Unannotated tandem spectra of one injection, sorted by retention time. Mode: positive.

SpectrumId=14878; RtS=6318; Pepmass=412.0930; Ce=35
ProductMz | height
174.0852 | 6
319.3054 | 5
337.3414 | 28
340.2113 | 2
352.0330 | 3
366.2365 | 19
367.2356 | 3
368.0642 | 10
368.7327 | 7
369.3524 | 5
370.2212 | 6
371.0373 | 7
388.9618 | 4
390.1358 | 2
394.1044 | 100
395.1664 | 32
396.4868 | 4
402.9726 | 4

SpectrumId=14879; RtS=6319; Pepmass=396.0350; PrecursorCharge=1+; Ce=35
ProductMz | height
234.1827 | 14
276.0926 | 46
306.0432 | 57
309.1802 | 8
317.8505 | 7
320.7866 | 8
324.2364 | 8
325.0827 | 7
335.9536 | 23
338.1107 | 15
345.0315 | 6
350.1370 | 15
351.0878 | 9
351.7762 | 20
353.1103 | 11
353.8750 | 19
355.0485 | 46
355.9409 | 26
357.0419 | 8
366.0872 | 29
366.9664 | 13
368.0899 | 14
369.6533 | 7
372.0426 | 16
373.3077 | 9
375.1308 | 32
375.9634 | 7
377.9889 | 100
378.9376 | 9
380.6640 | 9
381.6607 | 10
383.2654 | 16
385.0758 | 16
387.2365 | 6
388.2359 | 11
389.4458 | 19

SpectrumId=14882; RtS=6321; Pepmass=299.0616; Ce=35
ProductMz | height
162.1444 | 3
175.0484 | 4
214.7738 | 4
229.1659 | 3
238.1519 | 6
239.0583 | 9
240.1214 | 2
241.0067 | 3
241.8157 | 2
245.8213 | 4
251.8250 | 4
253.1417 | 6
255.0466 | 20
256.8685 | 20
257.9529 | 52
258.8916 | 12
266.9062 | 3
270.7099 | 18
272.9482 | 2
276.9232 | 11
281.1377 | 100
281.8292 | 4
283.2082 | 12
286.9078 | 5
289.7675 | 20

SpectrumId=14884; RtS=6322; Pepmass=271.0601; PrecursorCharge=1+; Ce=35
ProductMz | height
114.0056 | 4
120.9288 | 7
125.9492 | 3
137.9658 | 6
141.0885 | 2
144.8247 | 4
147.0622 | 3
152.9667 | 30
161.0550 | 2
162.8940 | 4
181.0062 | 3
182.9845 | 8
186.9760 | 7
193.1422 | 4
197.1499 | 10
199.1651 | 4
201.1608 | 5
202.9323 | 4
209.1818 | 3
209.9267 | 3
214.2416 | 6
217.0090 | 3
225.0686 | 26
226.8334 | 40
228.9677 | 36
229.8840 | 51
230.8290 | 39
241.0102 | 9
241.9166 | 19
243.0568 | 31
248.0267 | 3
252.9625 | 100
259.9116 | 8

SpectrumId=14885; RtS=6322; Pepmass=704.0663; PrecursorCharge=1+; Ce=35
ProductMz | height
330.0459 | 14
383.7350 | 35
410.4135 | 14
426.0568 | 70
450.1428 | 67
466.0736 | 17
486.3129 | 79
511.8893 | 13
521.0014 | 13
527.8271 | 30
564.1294 | 44
571.0123 | 29
572.2740 | 39
580.1600 | 17
607.7043 | 31
613.8836 | 14
617.9807 | 56
618.8546 | 18
623.3704 | 16
637.5589 | 67
639.7819 | 16
642.6689 | 18
644.8870 | 24
645.4935 | 19
654.7069 | 33
656.0156 | 51
658.2208 | 33
659.7673 | 23
663.1203 | 18
668.7602 | 34
674.0687 | 100
676.7689 | 38
680.4553 | 16
681.4069 | 24
685.5081 | 78
687.2299 | 25

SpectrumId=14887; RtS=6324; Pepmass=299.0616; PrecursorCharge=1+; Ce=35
ProductMz | height
111.1035 | 3
134.9215 | 5
153.0567 | 3
159.0010 | 7
204.9497 | 2
227.1202 | 3
239.1441 | 6
241.0760 | 5
242.8597 | 4
254.9185 | 36
255.9123 | 12
256.8867 | 2
257.9202 | 35
263.0137 | 6
263.7703 | 3
269.0113 | 3
270.0356 | 4
271.0490 | 13
275.0208 | 3
278.1805 | 8
279.0146 | 3
281.0499 | 100
283.0607 | 7
290.3194 | 10

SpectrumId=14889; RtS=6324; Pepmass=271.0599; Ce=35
ProductMz | height
95.1015 | 4
138.8288 | 2
152.0311 | 2
152.8730 | 11
155.0725 | 3
163.1474 | 8
172.9660 | 4
174.9831 | 3
176.9959 | 2
183.0392 | 7
186.9787 | 13
188.9758 | 6
198.9125 | 3
203.1854 | 2
204.1546 | 4
205.1521 | 2
211.0933 | 6
215.1010 | 10
218.8621 | 10
225.0232 | 17
226.9852 | 34
228.8426 | 20
230.9069 | 22
239.1153 | 4
240.8230 | 10
242.9879 | 42
243.9979 | 2
245.0813 | 4
248.0939 | 5
250.2579 | 4
250.8645 | 9
253.0053 | 100
255.9638 | 5
261.8513 | 22

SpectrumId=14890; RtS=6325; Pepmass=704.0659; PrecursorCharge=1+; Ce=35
ProductMz | height
384.1644 | 36
426.0549 | 75
435.2296 | 18
437.8519 | 21
447.9075 | 19
469.0121 | 33
485.9905 | 100
511.1447 | 37
514.0336 | 18
526.8187 | 16
535.9553 | 29
551.1793 | 14
553.9961 | 36
569.8312 | 30
583.7914 | 16
589.5190 | 15
594.7315 | 15
600.0862 | 31
617.9677 | 49
631.4696 | 16
632.7279 | 25
634.2973 | 25
636.9211 | 37
645.0714 | 32
646.0530 | 23
656.2322 | 16
657.4901 | 49
658.9211 | 18
662.9698 | 30
673.8461 | 30
685.2318 | 64
686.2657 | 97
688.9504 | 25
691.3795 | 41
694.1779 | 32
695.1002 | 33

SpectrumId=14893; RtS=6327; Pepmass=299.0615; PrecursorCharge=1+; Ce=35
ProductMz | height
189.1261 | 3
207.1773 | 3
225.0812 | 4
238.9611 | 3
241.2173 | 6
243.2251 | 8
253.0616 | 3
254.9573 | 15
256.2890 | 9
257.1720 | 2
257.9693 | 10
258.9746 | 2
271.1554 | 15
272.9982 | 5
275.9767 | 5
278.0706 | 5
280.9850 | 100
282.9968 | 11
285.1453 | 4
287.0259 | 3
290.1428 | 15

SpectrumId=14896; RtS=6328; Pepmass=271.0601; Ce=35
ProductMz | height
90.8795 | 3
137.9505 | 3
144.9337 | 9
187.1802 | 12
189.2107 | 5
196.0401 | 4
198.9993 | 3
201.0258 | 8
208.8003 | 3
210.9716 | 6
215.0009 | 14
216.9427 | 6
218.7938 | 4
225.1163 | 12
226.0226 | 5
227.0039 | 33
228.8833 | 20
229.8941 | 25
230.8117 | 17
243.0821 | 23
245.0432 | 3
251.9569 | 4
253.0132 | 100
255.8295 | 9
259.1461 | 3
262.9398 | 4
265.2368 | 11

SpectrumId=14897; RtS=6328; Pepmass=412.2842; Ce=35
ProductMz | height
174.0190 | 4
227.2124 | 3
263.0907 | 3
265.2072 | 4
309.2325 | 4
312.0811 | 2
319.3512 | 13
322.7181 | 7
325.0835 | 3
334.0253 | 2
336.0566 | 2
337.2815 | 66
354.0095 | 4
354.9922 | 2
366.1856 | 27
367.2976 | 19
368.1458 | 18
368.8192 | 3
370.2648 | 6
371.1288 | 3
371.9048 | 5
375.7761 | 3
381.7793 | 3
382.9433 | 3
384.2363 | 5
386.3308 | 4
390.2674 | 3
391.7493 | 5
394.0864 | 100
395.2724 | 58
396.1400 | 3
396.9097 | 3
403.0851 | 8

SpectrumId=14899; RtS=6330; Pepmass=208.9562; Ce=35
ProductMz | height
98.8702 | 2
164.9460 | 3
181.0696 | 2
190.9471 | 100
192.9841 | 6

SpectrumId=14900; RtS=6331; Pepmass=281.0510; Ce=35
ProductMz | height
249.0336 | 8
262.8936 | 7
265.0111 | 100

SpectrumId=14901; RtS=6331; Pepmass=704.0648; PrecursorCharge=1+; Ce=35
ProductMz | height
342.0842 | 16
384.2732 | 35
396.9747 | 12
406.0402 | 17
426.1900 | 19
449.9824 | 68
483.9563 | 13
486.2388 | 49
509.5929 | 28
553.6860 | 32
555.4838 | 47
556.4560 | 25
573.6442 | 20
587.5620 | 22
597.9213 | 22
606.1439 | 20
608.1050 | 32
618.1418 | 20
629.9678 | 17
635.8918 | 16
638.6557 | 31
641.4453 | 31
642.7976 | 29
644.1105 | 25
649.2287 | 60
651.0806 | 26
656.2142 | 73
657.8574 | 26
661.0551 | 23
663.3883 | 19
673.7216 | 100
674.8254 | 20
679.7746 | 17
684.0701 | 38
685.1128 | 38
694.8306 | 39

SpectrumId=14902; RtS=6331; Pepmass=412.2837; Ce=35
ProductMz | height
146.1385 | 3
157.9819 | 2
174.0093 | 11
227.2308 | 3
241.2903 | 5
280.3240 | 2
309.9505 | 2
319.3352 | 23
337.3576 | 72
346.9267 | 3
353.1797 | 3
365.6949 | 5
366.3080 | 21
368.0859 | 12
368.9012 | 8
375.9384 | 11
384.2192 | 8
384.9331 | 3
388.8066 | 5
389.8094 | 3
390.7295 | 4
391.8667 | 5
394.1278 | 100
395.1831 | 46
396.2661 | 9
402.9254 | 6

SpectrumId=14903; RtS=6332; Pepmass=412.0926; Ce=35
ProductMz | height
157.1540 | 3
159.1604 | 5
173.9442 | 7
213.1962 | 4
258.0511 | 2
265.1776 | 2
291.1963 | 3
294.2407 | 4
304.9161 | 4
306.0296 | 2
309.2752 | 5
319.3781 | 19
322.1340 | 2
326.0777 | 2
337.4093 | 65
338.1512 | 4
339.1132 | 2
366.1760 | 35
367.1253 | 5
368.3382 | 10
370.2399 | 3
380.4475 | 2
388.2744 | 5
390.4266 | 5
391.7622 | 6
394.0865 | 100
395.1494 | 30
397.4446 | 3
402.9102 | 8
406.3559 | 7

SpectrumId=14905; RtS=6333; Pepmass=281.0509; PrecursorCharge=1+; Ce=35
ProductMz | height
248.9677 | 5
263.0116 | 8
265.0182 | 100
266.0715 | 2

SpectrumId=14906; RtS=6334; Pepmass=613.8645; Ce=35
ProductMz | height
445.3710 | 15
492.8644 | 23
500.0785 | 19
541.1736 | 18
543.5679 | 13
547.2093 | 23
553.9682 | 9
559.2965 | 18
570.8779 | 14
572.1152 | 24
576.3783 | 23
577.5214 | 34
583.4550 | 22
585.2167 | 23
587.4907 | 19
590.9378 | 16
592.1047 | 23
594.4091 | 16
595.6472 | 65
596.6043 | 29
604.9804 | 100
605.6907 | 10

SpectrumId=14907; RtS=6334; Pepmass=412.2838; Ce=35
ProductMz | height
131.0135 | 2
243.2037 | 2
265.2562 | 3
302.1629 | 2
303.7447 | 3
306.1175 | 2
332.7417 | 3
337.3377 | 76
340.7434 | 2
354.0818 | 4
366.0360 | 21
366.7245 | 3
368.0832 | 9
369.2109 | 4
371.0213 | 5
392.0251 | 5
393.4056 | 10
394.1674 | 100
395.2212 | 39
396.3446 | 3
403.2042 | 5
403.9035 | 11

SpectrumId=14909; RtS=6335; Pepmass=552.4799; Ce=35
ProductMz | height
267.9645 | 12
351.8848 | 18
376.1166 | 9
377.8293 | 9
404.6808 | 10
425.4935 | 23
446.7520 | 34
461.7552 | 11
471.8309 | 22
476.5250 | 15
480.8965 | 13
491.6747 | 29
504.0688 | 11
507.8810 | 44
509.6578 | 41
514.9902 | 17
516.3610 | 16
521.9282 | 9
523.1146 | 31
524.6021 | 8
528.5307 | 13
530.3499 | 14
534.2117 | 100
534.9451 | 50
540.7637 | 29
542.9904 | 89

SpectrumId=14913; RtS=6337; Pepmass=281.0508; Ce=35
ProductMz | height
248.9845 | 7
263.0003 | 6
265.0461 | 100

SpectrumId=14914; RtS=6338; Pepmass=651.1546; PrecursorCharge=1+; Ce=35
ProductMz | height
222.1030 | 4
271.1406 | 100
272.1085 | 36
403.1701 | 7
430.5049 | 8
434.3068 | 5
519.0670 | 36
520.1269 | 35
520.8980 | 6
539.5745 | 5
548.7753 | 6
562.8393 | 4
565.6862 | 9
579.8387 | 6
584.2524 | 10
585.4055 | 8
586.6636 | 16
587.3864 | 4
588.8045 | 12
591.2849 | 6
599.1489 | 7
603.7370 | 12
606.7596 | 8
607.6810 | 6
608.3475 | 6
610.5396 | 10
620.0788 | 10
621.9886 | 11
629.8431 | 9
633.7338 | 14
634.3560 | 21
638.0052 | 27
638.9049 | 10
643.0594 | 24

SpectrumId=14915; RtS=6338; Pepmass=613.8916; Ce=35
ProductMz | height
391.7404 | 20
393.0027 | 11
426.4454 | 11
444.0968 | 10
466.2076 | 15
500.6570 | 20
510.0215 | 14
519.2463 | 19
526.0987 | 13
540.0933 | 23
542.7010 | 11
550.6727 | 19
553.1826 | 12
554.0582 | 31
555.4114 | 23
556.3989 | 13
561.1967 | 12
567.3387 | 29
568.5324 | 22
571.0090 | 14
573.1889 | 11
575.9156 | 20
577.0620 | 15
582.2463 | 11
583.1559 | 19
585.9094 | 28
591.6007 | 10
595.7467 | 100
596.4321 | 7
602.2991 | 20
604.5576 | 25
605.7020 | 14

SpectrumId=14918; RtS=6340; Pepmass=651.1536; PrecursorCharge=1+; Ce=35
ProductMz | height
271.1719 | 100
309.2974 | 2
403.3382 | 8
475.4222 | 3
505.5339 | 3
519.2136 | 74
543.8897 | 3
553.4805 | 4
561.1293 | 7
562.6678 | 9
565.1496 | 17
577.3453 | 4
577.9922 | 3
583.5939 | 3
589.6545 | 5
602.2831 | 3
605.1612 | 3
606.8737 | 7
608.2010 | 3
609.7931 | 2
614.7354 | 4
621.8906 | 8
628.6489 | 4
629.4946 | 2
632.3103 | 18
633.3694 | 12
642.1360 | 14

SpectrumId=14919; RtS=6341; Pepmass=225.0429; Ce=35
ProductMz | height
99.0487 | 2
136.9137 | 2
147.0649 | 6
150.9756 | 3
181.0578 | 15
183.8310 | 5
195.0140 | 5
197.1133 | 13
207.0154 | 57
209.0402 | 100
210.8149 | 14
215.7719 | 6
225.0447 | 4

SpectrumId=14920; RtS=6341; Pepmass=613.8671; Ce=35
ProductMz | height
372.7367 | 35
434.1047 | 33
441.1434 | 26
484.5707 | 70
491.5506 | 30
536.8883 | 42
541.3437 | 30
542.0329 | 33
543.5884 | 23
551.8348 | 26
554.0317 | 26
556.0396 | 67
567.3265 | 100
568.0413 | 39
568.7547 | 54
578.2629 | 42
583.0228 | 21
584.6120 | 28
589.8452 | 40
591.2310 | 75
595.2996 | 25
596.2963 | 70
605.9855 | 40

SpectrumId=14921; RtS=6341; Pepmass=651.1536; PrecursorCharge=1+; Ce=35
ProductMz | height
271.1119 | 100
272.2326 | 49
301.1820 | 9
451.9810 | 11
508.2851 | 10
518.9173 | 12
520.3467 | 47
523.7060 | 9
561.6324 | 17
564.7498 | 37
575.9671 | 13
579.8980 | 19
582.3809 | 9
590.1965 | 8
591.2169 | 11
595.1789 | 21
601.0726 | 8
605.9932 | 24
607.5344 | 10
609.5448 | 16
623.9269 | 18
624.7012 | 22
629.4626 | 27
633.4125 | 8
634.6608 | 37
642.8456 | 7
643.5845 | 9
646.5493 | 9

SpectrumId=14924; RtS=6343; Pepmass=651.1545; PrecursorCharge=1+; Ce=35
ProductMz | height
256.1487 | 5
271.1556 | 100
290.8169 | 2
349.0556 | 2
438.0647 | 3
475.0805 | 5
483.2955 | 7
507.4996 | 3
519.1984 | 65
543.2911 | 2
565.2117 | 7
566.0408 | 4
574.9640 | 2
575.7718 | 3
577.7341 | 7
588.9966 | 3
593.5041 | 2
604.9086 | 3
607.1613 | 4
609.5917 | 3
623.2424 | 3
624.5526 | 4
629.9122 | 7
633.0718 | 13
642.4905 | 3
645.3743 | 6

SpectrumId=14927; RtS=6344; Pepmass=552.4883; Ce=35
ProductMz | height
369.2883 | 13
416.8469 | 20
418.8716 | 12
435.2101 | 13
446.8401 | 29
461.5484 | 42
473.1027 | 21
488.9553 | 18
489.8862 | 38
491.0374 | 50
491.8415 | 18
492.8988 | 17
506.0296 | 81
507.4227 | 51
508.9417 | 53
510.0349 | 42
510.8575 | 15
512.9039 | 38
516.9820 | 54
521.0994 | 20
523.8006 | 11
527.4526 | 33
529.0395 | 21
529.8847 | 20
531.0552 | 20
531.9129 | 26
534.0346 | 100
534.8293 | 74
536.5751 | 39
537.1842 | 24
538.0958 | 45
538.8808 | 26
539.5383 | 29
543.4976 | 88
546.5981 | 59

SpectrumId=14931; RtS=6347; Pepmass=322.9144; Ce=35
ProductMz | height
187.2150 | 3
199.0037 | 6
208.8011 | 4
212.2400 | 3
234.1765 | 4
249.0219 | 4
251.2008 | 2
252.0618 | 8
253.2030 | 3
261.2279 | 5
267.1933 | 8
268.0260 | 4
276.1467 | 2
277.0257 | 6
278.9445 | 23
280.9723 | 7
282.0996 | 7
294.1423 | 10
295.0757 | 8
296.0258 | 4
298.8013 | 2
299.6878 | 6
304.1336 | 37
304.9066 | 100
306.0952 | 3
307.0608 | 4
307.7729 | 3
314.3735 | 16

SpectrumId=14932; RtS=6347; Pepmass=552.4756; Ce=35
ProductMz | height
309.8063 | 14
384.2708 | 57
473.2165 | 18
476.7105 | 25
487.9589 | 27
492.1574 | 19
499.2129 | 30
501.7177 | 32
508.7581 | 20
509.7995 | 39
516.4598 | 60
520.1651 | 20
522.4062 | 45
524.1815 | 13
526.8964 | 23
528.0974 | 17
530.0076 | 39
531.4906 | 61
534.2542 | 88
535.0891 | 100
537.6851 | 27
542.9212 | 22
543.5622 | 22

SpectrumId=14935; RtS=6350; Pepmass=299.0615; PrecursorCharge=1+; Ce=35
ProductMz | height
108.8934 | 2
158.8400 | 3
174.8655 | 4
184.0885 | 3
196.8028 | 3
209.8292 | 3
214.9874 | 3
227.1111 | 4
228.2397 | 3
229.2575 | 3
242.9950 | 5
253.1168 | 4
254.2541 | 6
255.1953 | 3
255.9802 | 3
257.8679 | 3
270.0121 | 7
270.8770 | 8
275.9335 | 4
281.0615 | 100
285.0970 | 2
285.9673 | 3
288.7783 | 3
289.8644 | 9

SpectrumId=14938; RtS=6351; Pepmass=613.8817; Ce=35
ProductMz | height
270.9444 | 27
449.2473 | 46
462.0609 | 31
468.0999 | 36
479.1685 | 31
506.7056 | 27
512.0818 | 34
523.7766 | 36
524.3889 | 34
550.7420 | 22
552.0528 | 24
569.8495 | 58
572.4714 | 100
577.2000 | 36
584.3243 | 31
592.5197 | 61
596.6803 | 78
604.2610 | 39
606.0751 | 29
611.7839 | 44

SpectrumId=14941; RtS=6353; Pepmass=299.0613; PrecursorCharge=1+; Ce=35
ProductMz | height
187.2322 | 4
199.0821 | 7
211.0651 | 7
212.9683 | 8
219.0745 | 2
227.2585 | 4
231.7953 | 5
239.0138 | 4
241.2176 | 15
255.0508 | 12
255.7831 | 3
257.0541 | 10
258.1227 | 8
266.9478 | 5
268.8777 | 4
270.9173 | 18
274.8659 | 2
279.0482 | 6
281.0457 | 100
283.1298 | 3

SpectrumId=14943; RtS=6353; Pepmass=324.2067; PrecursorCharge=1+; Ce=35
ProductMz | height
212.1029 | 3
213.0984 | 3
265.7812 | 2
268.1429 | 100
269.1735 | 72
280.9316 | 3
306.8976 | 14
307.9435 | 3

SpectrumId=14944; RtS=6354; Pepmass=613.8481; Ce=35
ProductMz | height
258.0932 | 26
459.7407 | 41
483.5004 | 29
523.9272 | 44
533.0498 | 41
546.0628 | 54
551.4630 | 32
553.6725 | 29
567.5169 | 59
571.4099 | 38
584.7797 | 38
585.6347 | 38
596.5834 | 50
599.0287 | 41
605.0773 | 100
606.2534 | 47

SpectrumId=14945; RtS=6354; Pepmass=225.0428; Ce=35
ProductMz | height
100.0206 | 2
147.1005 | 9
152.9657 | 6
154.9629 | 2
162.8736 | 6
164.8932 | 3
169.1454 | 3
178.9703 | 2
180.9714 | 7
193.1079 | 3
197.1044 | 25
206.9618 | 43
209.0505 | 100
210.0254 | 5
210.9908 | 12
211.9581 | 2
219.9056 | 4

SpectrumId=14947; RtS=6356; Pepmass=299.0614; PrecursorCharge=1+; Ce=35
ProductMz | height
121.0761 | 2
168.9463 | 3
183.0313 | 4
194.8992 | 3
225.0109 | 6
252.2234 | 3
256.8472 | 4
257.8911 | 7
266.8867 | 4
270.8372 | 10
271.7968 | 8
276.2510 | 3
279.1074 | 3
281.0638 | 100
281.8935 | 6
283.0718 | 5
288.2856 | 4
290.2354 | 9
293.9207 | 6

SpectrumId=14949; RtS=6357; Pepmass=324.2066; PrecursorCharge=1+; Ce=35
ProductMz | height
212.0526 | 2
268.1488 | 100
269.1709 | 52
279.0564 | 2
306.9976 | 9
315.9749 | 2

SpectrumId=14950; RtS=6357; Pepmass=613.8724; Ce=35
ProductMz | height
414.2746 | 25
452.7797 | 51
467.2982 | 37
507.5086 | 46
524.0274 | 37
528.0236 | 30
535.6260 | 67
536.7022 | 28
554.8217 | 28
560.7366 | 37
562.4275 | 49
566.1221 | 39
567.3378 | 37
570.3372 | 28
577.9965 | 25
586.9975 | 35
595.4237 | 100
596.2023 | 90
598.6396 | 39
605.9249 | 49

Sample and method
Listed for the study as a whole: Petroselinum crispum, blank sample
Acquired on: LTQ-FT (Thermo Fisher Scientific)
Sample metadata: organism: Petroselinum crispum; treatment: cultivation shelf grown, 15N labeled; cultivar: Paramount; tissue: shoot
Title: LC-MS analysis of parsley
